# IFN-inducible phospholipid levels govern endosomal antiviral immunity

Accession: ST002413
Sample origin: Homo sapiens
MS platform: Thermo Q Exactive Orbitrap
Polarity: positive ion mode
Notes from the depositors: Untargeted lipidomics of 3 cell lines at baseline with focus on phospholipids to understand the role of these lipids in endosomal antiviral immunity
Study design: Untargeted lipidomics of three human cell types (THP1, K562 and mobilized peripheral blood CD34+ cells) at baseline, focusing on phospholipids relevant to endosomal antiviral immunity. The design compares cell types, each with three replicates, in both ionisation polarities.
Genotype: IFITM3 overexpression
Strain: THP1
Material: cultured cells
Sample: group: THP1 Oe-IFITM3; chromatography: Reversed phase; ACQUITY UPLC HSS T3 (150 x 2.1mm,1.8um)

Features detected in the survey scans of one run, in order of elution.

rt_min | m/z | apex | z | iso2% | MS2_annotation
9.39 | 155.1542 | 6.7e6 | - | - | C9H19N2+
9.39 | 838.6055 | 1.2e6 | 1 | - |
9.41 | 718.5372 | 2.2e6 | 1 | - |
9.41 | 778.5347 | 9.0e5 | 1 | - |
9.41 | 369.3359 | 7.9e5 | 1 | - |
9.41 | 756.5527 | 1.5e7 | 1 | 13 | PC 34:3, C42H78NO8P [M+H]+
9.41 | 814.6054 | 1.5e6 | 1 | 15 |
9.43 | 862.6237 | 2.1e6 | 1 | 50 |
9.43 | 688.5268 | 6.1e5 | 1 | - | PC O-30:2, C38H74NO7P [M+H]+
9.44 | 806.5680 | 6.6e6 | 1 | - | C46H81NO8P+
9.44 | 708.4960 | 8.4e5 | 1 | 13 | PC O-32:6, C40H70NO7P [M+H]+
9.44 | 714.5420 | 7.6e5 | 1 | - |
9.44 | 812.5405 | 5.9e5 | 1 | - |
9.46 | 155.1541 | 7.8e6 | - | - |
9.46 | 790.5580 | 5.2e6 | 1 | 13 |
9.46 | 804.5490 | 5.4e5 | 1 | - |
9.47 | 782.5678 | 1.2e7 | 1 | - |
9.47 | 738.5060 | 3.1e6 | 1 | - | C41H73NO8P+
9.47 | 169.1697 | 2.8e6 | - | - |
9.47 | 744.5527 | 2.7e6 | 1 | 11 | C41H79NO8P+
9.47 | 840.6205 | 1.9e6 | 1 | - |
9.47 | 676.5268 | 1.3e6 | 1 | - | PC O-29:1, C37H74NO7P [M+H]+
9.49 | 703.5739 | 6.2e7 | 1 | 11 |
9.49 | 725.5557 | 2.7e6 | 1 | 10 |
9.49 | 761.6270 | 7.2e5 | 1 | 11 |
9.49 | 1406.1407 | 7.0e5 | 1 | 49 |
9.49 | 706.5370 | 1.8e7 | 1 | 10 | PC 30:0, C38H76NO8P [M+H]+
9.49 | 764.5896 | 2.9e6 | 1 | 14 |
9.49 | 714.5057 | 1.0e6 | 1 | - |
9.49 | 728.5191 | 7.6e5 | 1 | - |
9.49 | 1409.1005 | 6.9e5 | 1 | 42 |
9.52 | 764.5214 | 4.3e6 | 1 | - |
9.55 | 770.5678 | 2.1e6 | 1 | 11 |
9.55 | 741.5251 | 1.0e6 | - | - |
9.57 | 790.6050 | 5.3e6 | 1 | 13 |
9.57 | 754.5343 | 2.8e6 | 1 | - |
9.57 | 1464.0977 | 1.9e6 | 1 | 42 |
9.57 | 729.5897 | 1.2e6 | 1 | 11 | C41H82N2O6P+
9.57 | 678.5423 | 6.6e5 | 1 | 10 | PC O-29:0, C37H76NO7P [M+H]+
9.57 | 794.5675 | 6.6e5 | 1 | - | C45H81NO8P+
9.57 | 752.5574 | 4.9e5 | 1 | - |
9.59 | 732.5524 | 5.8e7 | 1 | 11 |
9.59 | 169.1697 | 2.7e6 | - | - |
9.60 | 764.5571 | 2.9e6 | 1 | - |
9.60 | 832.5833 | 1.6e6 | 1 | - | C48H82NO8P [M+H]+
9.60 | 702.5422 | 1.2e6 | 1 | - |
9.62 | 735.5622 | 1.2e6 | - | - |
9.63 | 720.5526 | 5.5e6 | - | - | PC 31:0, C39H78NO8P [M+H]+
9.63 | 700.5711 | 2.1e6 | 1 | 12 | HexCer 34:1;O2, C40H77NO8 [M+H]+
9.63 | 728.5571 | 1.4e6 | 1 | - | C41H79NO7P+
9.63 | 722.5588 | 7.3e5 | 1 | - |
9.65 | 705.5890 | 2.9e6 | 1 | 12 | SM 34:0;O2, C39H81N2O6P [M+H]+
9.65 | 1490.1136 | 1.8e6 | 1 | 45 |
9.65 | 740.5573 | 1.5e6 | 1 | - |
9.65 | 766.5722 | 9.7e6 | 1 | - | PC O-36:5, C44H80NO7P [M+H]+
9.65 | 780.5498 | 2.6e6 | 1 | - |
9.65 | 690.5058 | 2.2e6 | 1 | 10 |
9.67 | 758.5678 | 8.4e7 | 1 | 13 | PC 34:2, C42H80NO8P [M+H]+
9.67 | 808.5830 | 1.0e7 | 1 | - |
9.67 | 866.6363 | 9.4e5 | 1 | - |
9.67 | 824.6260 | 9.0e5 | 1 | - |
9.67 | 1052.7073 | 5.4e5 | 1 | 20 |
9.67 | 752.5209 | 4.9e5 | 1 | - |
9.68 | 816.6205 | 7.4e6 | 1 | 16 |
9.68 | 721.5561 | 2.4e6 | - | - |
9.68 | 710.5106 | 5.1e5 | 1 | - |
9.70 | 742.5730 | 4.6e6 | 1 | 10 |
9.70 | 717.5895 | 1.6e6 | 1 | 11 | SM 35:1;O2, C40H81N2O6P [M+H]+
9.70 | 1480.0684 | 1.3e6 | 1 | 46 |
9.70 | 722.5107 | 3.4e7 | 1 | 12 | C41H73NO7P+
9.70 | 834.5989 | 3.1e6 | 1 | - |
9.70 | 740.5211 | 2.1e6 | - | - |
9.70 | 744.4931 | 1.1e6 | 1 | 13 |
9.70 | 1444.0106 | 6.5e5 | 1 | 48 |
9.73 | 784.5833 | 5.0e7 | 1 | 13 |
9.73 | 842.6364 | 5.4e6 | 1 | 15 |
9.73 | 698.5109 | 2.7e6 | 1 | 11 | C39H73NO7P+
9.73 | 806.5657 | 1.4e6 | 1 | - |
9.75 | 155.1540 | 8.1e6 | - | - | C9H19N2+
9.75 | 716.5215 | 7.6e6 | 1 | 12 | C39H75NO8P+
9.75 | 690.5420 | 4.8e6 | 1 | - |
9.75 | 169.1697 | 2.9e6 | - | - |
9.75 | 796.5822 | 6.0e5 | 1 | - |
9.75 | 754.5733 | 5.4e5 | 1 | - |
9.76 | 746.5681 | 1.9e7 | 1 | 11 |
9.76 | 804.6207 | 1.9e6 | 1 | 14 |
9.76 | 1194.8165 | 6.4e5 | 1 | 38 |
9.78 | 692.5577 | 7.1e6 | 1 | 10 | PC O-30:0, C38H78NO7P [M+H]+
9.78 | 750.6101 | 5.3e5 | 1 | 15 |
9.80 | 742.5372 | 1.1e7 | 1 | 12 | C41H77NO8P+
9.80 | 792.5522 | 2.3e6 | 1 | 24 |
9.80 | 142.1419 | 6.1e5 | - | - |
9.80 | 890.6548 | 5.7e5 | 1 | - |
9.81 | 792.5883 | 3.0e6 | 1 | - | PC O-38:6, C46H82NO7P [M+H]+
9.83 | 772.5834 | 1.1e7 | 1 | 10 | C43H83NO8P+
9.83 | 810.5985 | 7.0e6 | 1 | - | PC 38:4, C46H84NO8P [M+H]+
9.83 | 716.5575 | 6.0e6 | 1 | - |
9.83 | 830.6366 | 1.2e6 | 1 | 16 |
9.83 | 748.5262 | 1.0e7 | 1 | - |
9.83 | 704.5225 | 1.0e6 | 1 | - |
9.83 | 868.6518 | 8.5e5 | 1 | 21 |
9.85 | 766.5371 | 1.8e7 | 1 | - |
9.85 | 780.5886 | 7.0e5 | 1 | - |
9.85 | 788.5155 | 5.5e5 | 1 | - |
9.85 | 818.6029 | 5.2e5 | 1 | - | PC O-40:7, C48H84NO7P [M+H]+
9.86 | 776.6259 | 2.1e6 | 1 | 11 |
9.88 | 718.5731 | 2.3e7 | 1 | 11 | PC O-32:1, C40H80NO7P [M+H]+
9.88 | 704.5575 | 8.4e6 | 1 | - | PC O-31:1, C39H78NO7P [M+H]+
9.88 | 736.5263 | 2.9e6 | 1 | - |
9.88 | 756.5501 | 5.8e5 | 1 | - |
9.88 | 740.5554 | 5.4e5 | - | - |
9.88 | 800.6282 | 4.7e5 | 1 | - |
9.89 | 734.5680 | 2.0e7 | 1 | 11 |
9.89 | 768.5881 | 7.0e6 | 1 | - |
9.89 | 731.6049 | 6.4e6 | 1 | 12 | SM 36:1;O2, C41H83N2O6P [M+H]+
9.89 | 742.5730 | 5.7e6 | 1 | - | PC O-34:3, C42H80NO7P [M+H]+
9.89 | 674.5109 | 2.7e6 | 1 | 10 |
9.89 | 798.5982 | 1.5e6 | 1 | - |
9.89 | 792.6211 | 1.4e6 | 1 | - |
9.89 | 730.5372 | 1.3e6 | 1 | - |
9.89 | 774.5413 | 1.0e6 | 1 | - |
9.89 | 826.6418 | 7.6e5 | 1 | - |
9.91 | 169.1696 | 2.9e6 | - | - |
9.91 | 794.6020 | 6.4e6 | 1 | - | C46H84NO7P [M+H]+
9.91 | 706.5726 | 3.3e6 | 1 | 12 |
9.91 | 1478.1501 | 1.9e6 | 1 | 47 |
9.91 | 1494.1439 | 1.1e6 | 1 | 44 |
9.91 | 835.6022 | 7.6e5 | - | - |
9.93 | 724.5262 | 1.6e7 | 1 | - |
9.93 | 782.5656 | 2.9e6 | 1 | - |
9.93 | 1484.1021 | 2.1e6 | 1 | 41 |
9.93 | 183.1855 | 1.9e6 | - | - | C11H23N2+
9.93 | 798.5390 | 7.4e5 | 1 | 15 |
9.93 | 1464.1346 | 6.5e5 | 1 | 89 |
9.93 | 142.1418 | 6.4e5 | - | - |
9.93 | 1490.1509 | 5.2e5 | 1 | - |
9.94 | 760.5833 | 2.2e8 | 1 | 13 |
9.94 | 744.5885 | 2.3e7 | 1 | 11 |
9.94 | 818.6360 | 2.0e7 | 1 | 12 |
9.94 | 730.5729 | 3.7e6 | 1 | - | C41H81NO7P+
9.94 | 184.0730 | 2.9e6 | 1 | - |
9.94 | 802.6408 | 2.0e6 | 1 | 13 |
9.94 | 877.6982 | 5.2e5 | 1 | - |
9.96 | 159.0414 | 5.4e5 | - | - |
9.96 | 700.5263 | 1.1e7 | 1 | 11 |
9.96 | 1460.1018 | 1.0e6 | 1 | 38 |
9.98 | 786.5986 | 1.1e8 | 1 | 13 |
9.98 | 792.5517 | 4.0e6 | 1 | - |
9.98 | 1487.1200 | 4.9e5 | 1 | 23 |
9.99 | 844.6517 | 8.7e6 | 1 | 15 |
9.99 | 1478.1101 | 6.6e5 | - | - |
10.01 | 718.5369 | 1.5e7 | 1 | 10 |
10.01 | 809.5844 | 8.1e5 | - | - |
10.01 | 836.6142 | 3.7e6 | 1 | 30 |
10.01 | 748.5837 | 2.9e6 | 1 | 10 |
10.01 | 776.5571 | 2.3e6 | 1 | - | C45H79NO7P+
10.01 | 756.5886 | 7.4e5 | 1 | - | C43H83NO7P+
10.03 | 141.1385 | 6.9e6 | - | - | C8H17N2+
10.03 | 732.5883 | 4.3e6 | 1 | 9 |
10.04 | 536.1646 | 1.9e6 | 1 | 30 |
10.04 | 538.5185 | 1.4e6 | 1 | 8 |
10.04 | 520.5082 | 9.0e5 | 1 | - | Cer 34:1;O2, C34H67NO3 [M+H-H2O]+
10.04 | 852.6564 | 7.2e5 | 1 | - |
10.06 | 750.5417 | 2.7e7 | 1 | - |
10.06 | 768.5525 | 1.3e7 | 1 | - |
10.06 | 770.6040 | 7.1e6 | 1 | - |
10.06 | 688.5264 | 9.7e5 | 1 | - | PC O-30:2, C38H74NO7P [M+H]+
10.06 | 864.6458 | 6.7e5 | 1 | 12 |
10.07 | 794.5675 | 9.4e6 | 1 | 14 | C45H81NO8P+
10.07 | 726.5419 | 8.9e6 | 1 | - |
10.07 | 169.1696 | 3.1e6 | - | - |
10.07 | 828.6572 | 8.8e5 | 1 | - |
10.07 | 1494.0840 | 6.7e5 | 1 | 53 |
10.09 | 744.5528 | 3.1e7 | 1 | - |
10.09 | 814.6273 | 2.4e6 | 1 | 9 |
10.09 | 809.6520 | 7.5e5 | 1 | 15 |
10.09 | 1488.0952 | 6.1e5 | 1 | 38 |
10.09 | 603.5316 | 5.1e5 | 1 | 13 |
10.09 | 738.5418 | 1.8e6 | 1 | - |
10.09 | 782.6039 | 5.6e5 | 1 | - |
10.11 | 764.5576 | 2.0e6 | 1 | - | PC O-36:6, C44H78NO7P [M+H]+
10.11 | 832.6522 | 1.5e6 | 1 | 22 |
10.12 | 774.5990 | 1.2e7 | 1 | 13 |
10.12 | 758.6043 | 1.7e6 | 1 | - |
10.14 | 812.6143 | 6.5e6 | 1 | - | C46H87NO8P+
10.14 | 719.5766 | 3.1e6 | - | - |
10.14 | 714.5422 | 1.8e6 | 1 | - |
10.14 | 870.6677 | 8.7e5 | 1 | - |
10.14 | 142.1418 | 6.3e5 | - | - |
10.14 | 169.1696 | 3.2e6 | - | - |
10.14 | 800.6146 | 2.9e6 | 1 | - |
10.14 | 1337.8655 | 1.1e6 | 1 | 37 |
10.14 | 1311.8498 | 9.6e5 | 1 | 35 |
10.16 | 744.5886 | 1.2e7 | 1 | - |
10.16 | 732.5527 | 4.0e6 | 1 | - |
10.16 | 802.6434 | 1.5e6 | 1 | - |
10.16 | 778.6417 | 9.5e5 | 1 | 14 |
10.17 | 720.5888 | 1.1e7 | 1 | 10 |
10.17 | 776.5572 | 9.3e6 | 1 | - |
10.17 | 770.5676 | 8.4e6 | 1 | 13 | C43H81NO8P+
10.17 | 820.6185 | 1.6e6 | 1 | - | PC O-40:6, C48H86NO7P [M+H]+
10.17 | 840.6450 | 6.8e5 | 1 | 12 |
10.19 | 746.6041 | 4.9e7 | 1 | 12 |
10.19 | 804.6570 | 4.9e6 | 1 | 14 |
10.19 | 1492.2040 | 7.5e5 | 1 | 45 |
10.22 | 702.5420 | 2.5e7 | 1 | 11 |
10.22 | 740.5575 | 9.8e5 | 1 | - |
10.22 | 1448.1398 | 8.0e5 | 1 | 44 |
10.22 | 724.5243 | 7.6e5 | 1 | - |
10.24 | 759.6365 | 1.0e6 | 1 | - |
10.24 | 774.5418 | 4.8e5 | 1 | - |
10.25 | 752.5573 | 2.2e7 | 1 | - |
10.25 | 796.6191 | 4.5e6 | 1 | - |
10.25 | 762.5988 | 4.4e6 | 1 | 12 |
10.25 | 796.5829 | 1.0e6 | 1 | - |
10.25 | 854.6726 | 6.2e5 | 1 | - |
10.27 | 778.5729 | 1.7e7 | 1 | 14 |
10.27 | 822.6341 | 2.7e6 | 1 | - |
10.27 | 1108.7695 | 9.0e5 | 1 | 28 |
10.27 | 1134.7853 | 8.7e5 | 1 | - |
10.29 | 788.6146 | 5.1e7 | 1 | - | PC 36:1, C44H86NO8P [M+H]+
10.29 | 728.5577 | 1.6e7 | 1 | 13 | C41H79NO7P+
10.29 | 772.6196 | 1.5e7 | 1 | 12 | PC O-36:2, C44H86NO7P [M+H]+
10.29 | 846.6675 | 6.2e6 | 1 | - |
10.29 | 830.6728 | 1.8e6 | 1 | 13 |
10.29 | 810.5978 | 6.3e5 | 1 | - |
10.30 | 785.6520 | 1.3e6 | 1 | 16 |
10.32 | 746.5683 | 3.4e7 | 1 | 12 |
10.32 | 814.6302 | 5.3e6 | 1 | - | PC 38:2, C46H88NO8P [M+H]+
10.32 | 734.6040 | 1.0e6 | 1 | 11 | PC O-33:0, C41H84NO7P [M+H]+
10.32 | 605.5470 | 7.4e5 | 1 | - | C39H74O5 [M+H-H2O]+
10.32 | 872.6831 | 7.2e5 | 1 | - |
10.32 | 1492.1266 | 6.7e5 | 1 | 49 |
10.32 | 816.6452 | 6.8e6 | 1 | 12 | PC 38:1, C46H90NO8P [M+H]+
10.32 | 811.6669 | 2.6e6 | 1 | - |
10.32 | 874.6986 | 9.8e5 | 1 | 16 |
10.32 | 768.5502 | 8.0e5 | 1 | - |
10.35 | 584.5241 | 8.9e5 | 1 | 9 | DG 32:1, C35H66O5 [M+NH4]+
10.35 | 610.1832 | 5.5e5 | 1 | 36 |
10.37 | 764.5728 | 6.4e6 | 1 | 18 |
10.37 | 663.4525 | 4.3e6 | 1 | 10 |
10.37 | 750.5583 | 3.5e6 | 1 | - |
10.37 | 169.1697 | 3.3e6 | - | - |
10.37 | 716.5578 | 2.8e6 | 1 | - | PC O-32:2, C40H78NO7P [M+H]+
10.37 | 721.5057 | 2.2e6 | 1 | 19 |
10.37 | 680.4793 | 1.3e6 | 1 | 12 |
10.38 | 754.5731 | 1.1e7 | 1 | - |
10.38 | 772.5844 | 1.2e6 | 1 | - |
10.38 | 776.6135 | 5.4e5 | 1 | - |
10.40 | 760.6201 | 2.9e6 | 1 | 10 | PC O-35:1, C43H86NO7P [M+H]+
10.40 | 946.7173 | 1.6e6 | 1 | 19 |
10.40 | 972.7329 | 1.0e6 | 1 | 19 |
10.40 | 840.6462 | 6.2e5 | 1 | - |
10.40 | 798.6353 | 2.9e6 | 1 | - | PC O-38:3, C46H88NO7P [M+H]+
10.40 | 1339.8816 | 1.9e6 | 1 | 33 |
10.40 | 610.5398 | 1.6e6 | 1 | 9 |
10.45 | 636.5554 | 1.5e6 | 1 | 10 | DG 36:3, C39H70O5 [M+NH4]+
10.46 | 780.5894 | 3.0e6 | 1 | - |
10.46 | 799.6682 | 1.0e6 | 1 | 18 |
10.46 | 802.6304 | 7.6e5 | 1 | - | PC 37:1, C45H88NO8P [M+H]+
10.48 | 169.1697 | 3.2e6 | - | - |
10.48 | 798.5990 | 6.8e5 | 1 | - |
10.48 | 600.5198 | 9.1e5 | 1 | 14 | TG 32:0, C35H66O6 [M+NH4]+
10.48 | 704.5577 | 5.8e5 | 1 | - | PC O-31:1, C39H78NO7P [M+H]+
10.51 | 730.5733 | 2.5e7 | 1 | 12 |
10.51 | 1460.1399 | 5.7e5 | 1 | 44 |
10.54 | 813.6829 | 1.8e7 | 1 | 15 | SM 42:2;O2, C47H93N2O6P [M+H]+
10.54 | 748.6200 | 3.0e6 | 1 | 11 | PC O-34:0, C42H86NO7P [M+H]+
10.54 | 1136.8013 | 2.5e6 | 1 | 27 |
10.54 | 806.6052 | 6.4e5 | 1 | - | C47H85NO7P+
10.56 | 774.6356 | 1.6e7 | 1 | 13 | PC O-36:1, C44H88NO7P [M+H]+
10.56 | 810.6808 | 1.8e6 | 1 | 15 |
10.56 | 832.6895 | 1.7e6 | 1 | 14 |
10.56 | 835.6650 | 4.9e5 | 1 | - |
10.56 | 787.6674 | 7.6e6 | 1 | 14 |
10.56 | 784.6648 | 2.7e6 | 1 | 15 | HexCer 40:1;O2, C46H89NO8 [M+H]+
10.58 | 756.5891 | 1.5e6 | 1 | - | C43H83NO7P+
10.59 | 155.1540 | 9.8e6 | - | - | C9H19N2+
10.59 | 169.1697 | 3.6e6 | - | - |
10.59 | 170.1538 | 1.2e6 | - | - |
10.59 | 586.5400 | 1.0e6 | 1 | 8 | DG 32:0, C35H68O5 [M+NH4]+
10.59 | 774.6032 | 7.1e5 | 1 | - |
10.59 | 221.2222 | 6.8e5 | - | - |
10.61 | 313.2732 | 9.0e5 | 1 | - |
10.62 | 612.5557 | 6.7e6 | 1 | 9 | DG 34:1, C37H70O5 [M+NH4]+
10.62 | 818.6623 | 1.2e6 | 1 | 13 |
10.62 | 577.5185 | 8.9e5 | 1 | 8 |
10.62 | 617.5111 | 4.8e5 | 1 | - |
10.64 | 974.7489 | 3.7e6 | 1 | 21 |
10.64 | 339.2890 | 1.4e6 | 1 | - | C21H39O3+
10.64 | 800.6515 | 9.6e5 | 1 | 9 | PC O-38:2, C46H90NO7P [M+H]+
10.64 | 817.6500 | 7.5e5 | - | - |
10.64 | 638.5712 | 7.5e6 | 1 | 10 | DG 36:2, C39H72O5 [M+NH4]+
10.64 | 782.6046 | 9.3e5 | 1 | - |
10.64 | 662.5712 | 8.8e5 | 1 | - |
10.64 | 842.6622 | 7.5e5 | 1 | - | PC 40:2, C48H92NO8P [M+H]+
10.64 | 603.5340 | 7.1e5 | 1 | - | C39H71O4+
10.64 | 643.5265 | 4.8e5 | 1 | - |
10.69 | 827.7001 | 4.9e5 | 1 | 17 |
10.73 | 801.6843 | 1.9e6 | 1 | 14 |
10.73 | 628.5508 | 1.1e6 | 1 | 11 |
10.73 | 626.5713 | 4.9e5 | 1 | 9 | C38H76NO5+
10.75 | 664.5871 | 6.6e5 | 1 | 14 | C41H78NO5+
10.78 | 758.6049 | 1.7e6 | 1 | - | C43H85NO7P+
10.80 | 812.6967 | 6.2e6 | 1 | - | HexCer 42:1;O2, C48H93NO8 [M+H]+
10.80 | 794.6860 | 1.0e6 | 1 | 16 |
10.80 | 834.6784 | 9.2e5 | 1 | 15 |
10.80 | 870.7496 | 6.0e5 | 1 | 17 |
10.81 | 784.6203 | 5.3e5 | 1 | - |
10.84 | 614.5715 | 1.2e6 | 1 | 9 | DG 34:0, C37H72O5 [M+NH4]+
10.86 | 640.5871 | 6.1e6 | 1 | 13 | DG 36:1, C39H74O5 [M+NH4]+
10.86 | 605.5499 | 8.6e5 | 1 | - |
10.86 | 341.3047 | 7.2e5 | 1 | - |
10.86 | 645.5425 | 4.9e5 | 1 | 16 |
10.86 | 815.6993 | 1.5e7 | 1 | 14 |
10.86 | 648.6285 | 2.2e6 | 1 | 11 | Cer 42:2;O2, C42H81NO3 [M+H]+
10.86 | 630.6180 | 7.5e5 | 1 | 11 | Cer 42:2;O2, C42H81NO3 [M+H-H2O]+
10.86 | 339.2891 | 6.8e5 | 1 | - |
10.86 | 706.6818 | 5.9e5 | 1 | - |
10.86 | 666.6027 | 5.5e5 | 1 | - |
10.89 | 622.6132 | 1.1e6 | 1 | 10 | Cer 40:1;O2, C40H79NO3 [M+H]+
10.89 | 581.5503 | 6.7e5 | 1 | 10 |
10.89 | 604.6025 | 5.0e5 | 1 | - | Cer 40:1;O2, C40H79NO3 [M+H-H2O]+
10.89 | 837.6818 | 8.0e5 | 1 | 16 |
10.92 | 802.6672 | 6.7e5 | 1 | 15 | PC O-38:1, C46H92NO7P [M+H]+
10.95 | 127.1231 | 4.0e6 | - | - | C7H15N2+
10.95 | 169.1699 | 3.7e6 | - | - |
10.95 | 656.5821 | 1.6e6 | 1 | 10 | TG 36:0, C39H74O6 [M+NH4]+
11.08 | 583.5659 | 5.2e5 | 1 | 9 | C37H75O4+
11.09 | 650.6443 | 5.5e6 | 1 | 12 | Cer 42:1;O2, C42H83NO3 [M+H]+
11.09 | 632.6337 | 2.2e6 | 1 | 10 | Cer 42:1;O2, C42H83NO3 [M+H-H2O]+
11.09 | 708.6972 | 9.9e5 | 1 | 12 |
11.09 | 672.6261 | 6.0e5 | 1 | - |
11.14 | 699.5949 | 1.3e6 | 1 | 11 |
11.15 | 684.6133 | 1.6e6 | 1 | 11 | TG 38:0, C41H78O6 [M+NH4]+
11.23 | 170.1539 | 1.4e6 | - | - |
11.26 | 645.5604 | 5.2e5 | 1 | - |
11.32 | 712.6447 | 1.2e6 | 1 | 12 | TG 40:0, C43H82O6 [M+NH4]+
11.32 | 882.7328 | 1.1e6 | 1 | 23 |
11.34 | 369.3516 | 1.5e6 | 1 | 4 |
11.34 | 367.3359 | 9.4e5 | 1 | - |
11.34 | 738.6602 | 5.2e5 | 1 | - |
11.48 | 766.6914 | 1.5e6 | 1 | - | C47H92NO6+
11.48 | 740.6758 | 9.5e5 | 1 | 13 |
11.51 | 792.7068 | 1.4e6 | 1 | - | C49H94NO6+
11.52 | 818.7225 | 1.4e6 | 1 | - |
11.54 | 844.7378 | 1.1e6 | 1 | - | TG 50:4, C53H94O6 [M+NH4]+
11.55 | 169.1699 | 3.9e6 | 1 | 1 |
11.55 | 870.7539 | 1.2e6 | 1 | - |
11.55 | 780.7070 | 5.6e5 | 1 | - |
11.57 | 170.1539 | 1.6e6 | - | - |
11.57 | 156.1575 | 1.1e6 | - | - |
11.57 | 142.1419 | 7.8e5 | - | - |
11.57 | 806.7226 | 6.1e5 | 1 | - |
11.58 | 880.7168 | 5.6e6 | 1 | 22 |
11.58 | 896.7690 | 1.0e6 | 1 | - | TG 54:6, C57H98O6 [M+NH4]+
11.58 | 863.6903 | 9.6e5 | 1 | 21 |
11.63 | 794.7224 | 2.9e6 | 1 | - |
11.63 | 768.7070 | 6.9e5 | 1 | 15 |
11.63 | 141.1385 | 8.7e6 | - | - | C8H17N2+
11.63 | 820.7380 | 4.7e6 | 1 | - | TG 48:2, C51H94O6 [M+NH4]+
11.63 | 846.7535 | 4.4e6 | 1 | - |
11.63 | 183.1855 | 2.5e6 | - | - | C11H23N2+
11.63 | 700.6266 | 7.9e5 | 1 | 12 |
11.63 | 922.7850 | 7.1e5 | 1 | - |
11.65 | 155.1542 | 1.1e7 | - | - | C9H19N2+
11.66 | 872.7690 | 5.6e6 | 1 | - |
11.66 | 898.7845 | 4.4e6 | 1 | - |
11.66 | 782.7225 | 5.4e5 | 1 | 17 | C48H96NO6+
11.68 | 834.7537 | 1.5e6 | 1 | - | TG 49:2, C52H96O6 [M+NH4]+
11.68 | 808.7380 | 1.1e6 | 1 | - |
11.69 | 860.7692 | 1.3e6 | 1 | - |
11.71 | 924.7996 | 1.3e6 | 1 | - | TG 56:6, C59H102O6 [M+NH4]+
11.71 | 886.7847 | 9.4e5 | 1 | - | TG 53:4, C56H100O6 [M+NH4]+
11.74 | 848.7689 | 1.2e7 | 1 | - | TG 50:2, C53H98O6 [M+NH4]+
11.74 | 822.7534 | 5.4e6 | 1 | 17 |
11.74 | 796.7379 | 8.5e5 | 1 | 16 | TG 46:0, C49H94O6 [M+NH4]+
11.76 | 874.7844 | 1.4e7 | 1 | - |
11.76 | 900.7998 | 1.1e7 | 1 | - |
11.76 | 915.8136 | 5.2e5 | 1 | - |
11.79 | 169.1698 | 3.9e6 | - | - |
11.79 | 926.8153 | 1.9e6 | 1 | - |
11.79 | 836.7691 | 1.9e6 | 1 | 20 |
11.79 | 170.1538 | 1.7e6 | 1 | - |
11.79 | 156.1383 | 8.3e5 | 1 | - | C9H18NO+
11.80 | 862.7846 | 3.6e6 | 1 | 20 | TG 51:2, C54H100O6 [M+NH4]+
11.80 | 810.7534 | 5.5e5 | 1 | 18 |
11.82 | 888.8001 | 2.5e6 | 1 | - |
11.82 | 914.8157 | 5.5e5 | - | - | TG 55:4, C58H104O6 [M+NH4]+
11.85 | 169.1697 | 3.7e6 | - | - |
11.87 | 876.8001 | 2.3e7 | 1 | 20 | TG 52:2, C55H102O6 [M+NH4]+
11.87 | 902.8154 | 2.0e7 | 1 | 22 | TG 54:3, C57H104O6 [M+NH4]+
11.87 | 850.7847 | 6.2e6 | 1 | 20 |
11.87 | 917.8295 | 9.1e5 | 1 | - |
11.87 | 943.8422 | 8.2e5 | 1 | 21 | C59H111N2O6+
11.90 | 928.8312 | 1.5e6 | 1 | - | TG 56:4, C59H106O6 [M+NH4]+
11.93 | 890.8158 | 3.3e6 | 1 | 24 |
11.93 | 864.8004 | 1.5e6 | 1 | 22 | C54H106NO6+
11.93 | 916.8314 | 9.5e5 | - | - |
11.96 | 170.1538 | 1.6e6 | - | - |
